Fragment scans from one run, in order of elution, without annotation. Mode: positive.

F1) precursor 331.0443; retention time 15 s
```
56.9653[0.193]
80.9482[1.000]
82.9453[0.491]
83.9598[0.054]
90.9767[0.061]
96.9220[0.131]
142.0181[0.063]
164.0236[0.062]
181.0647[0.068]
199.0753[0.157]
202.2421[0.055]
217.0881[0.078]
225.0549[0.320]
243.0647[0.324]
261.0770[0.097]
269.0445[0.209]
287.0549[0.495]
305.0662[0.169]
```

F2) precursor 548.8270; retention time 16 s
```
51.9198[0.049]
80.9482[1.000]
82.9451[0.359]
91.8848[0.121]
96.9219[0.119]
98.9192[0.057]
112.8960[0.275]
120.0578[0.065]
138.9063[0.069]
159.0333[0.072]
191.0412[0.216]
196.8654[0.136]
198.8631[0.128]
254.8239[0.098]
256.8216[0.134]
381.0197[0.088]
403.0105[0.340]
```

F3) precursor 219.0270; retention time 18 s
```
62.9823[0.031]
80.9482[0.054]
82.9452[1.000]
85.0286[0.040]
86.0317[0.023]
86.0967[0.019]
90.9768[0.284]
91.8839[0.025]
98.9754[0.156]
116.0703[0.025]
116.9860[0.080]
130.0498[0.052]
134.9967[0.030]
158.9966[0.037]
159.0508[0.135]
177.0613[0.092]
```

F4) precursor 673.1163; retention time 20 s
```
56.9116[0.049]
80.9481[0.070]
81.1171[0.060]
91.8834[0.089]
199.9911[0.103]
204.0248[0.086]
241.2359[0.064]
315.0801[0.565]
337.0630[1.000]
359.0444[0.090]
381.0280[0.377]
475.0358[0.076]
```

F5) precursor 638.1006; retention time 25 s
```
61.0174[0.051]
64.0662[0.051]
89.9902[0.059]
132.0657[0.283]
160.0607[1.000]
247.0941[0.073]
273.1872[0.061]
293.0990[0.738]
```

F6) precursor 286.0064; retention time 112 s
```
107.9075[0.073]
125.0858[0.083]
163.0068[0.115]
181.0171[0.549]
184.0044[0.085]
199.0279[0.895]
217.0385[0.109]
244.9790[0.108]
260.2767[0.101]
262.9902[1.000]
267.8697[0.086]
281.0018[0.526]
286.0073[0.091]
```

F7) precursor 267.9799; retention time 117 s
```
52.9735[0.050]
117.0575[0.394]
143.0729[0.187]
161.8919[0.073]
163.0063[0.067]
181.0171[0.227]
197.9731[0.069]
199.0282[0.460]
217.0386[0.096]
225.9689[1.000]
262.9901[0.243]
267.9796[0.334]
```

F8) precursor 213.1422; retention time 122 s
```
60.9400[0.046]
84.9595[0.074]
91.8815[0.050]
129.0480[0.218]
145.0428[0.304]
195.1318[0.196]
197.1107[0.110]
213.1420[1.000]
```

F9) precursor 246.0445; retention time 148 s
```
51.9594[0.039]
84.9598[0.069]
188.8110[0.043]
212.0153[0.145]
228.0341[0.097]
246.0442[1.000]
```

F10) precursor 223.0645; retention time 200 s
```
65.9725[0.183]
83.1036[0.201]
84.9599[0.713]
93.0759[0.209]
102.9698[0.243]
117.1408[0.289]
139.8256[0.232]
223.0635[1.000]
```

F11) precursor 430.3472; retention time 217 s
```
84.0887[0.038]
91.8836[0.039]
122.9006[0.035]
164.1527[0.042]
196.1057[0.034]
217.1902[0.063]
227.1436[0.034]
341.2784[0.063]
358.2822[0.209]
359.2891[1.000]
377.3004[0.387]
```

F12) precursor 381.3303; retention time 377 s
```
91.8827[0.076]
112.0999[0.078]
129.0480[0.206]
145.0431[0.153]
363.3154[0.081]
381.3299[1.000]
```

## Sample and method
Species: Homo sapiens
MS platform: Q Exactive
Study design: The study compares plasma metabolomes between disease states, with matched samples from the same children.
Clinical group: convalescent (healthy)
Extract: methanol-water 4:1
Method: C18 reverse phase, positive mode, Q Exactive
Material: blood plasma
Data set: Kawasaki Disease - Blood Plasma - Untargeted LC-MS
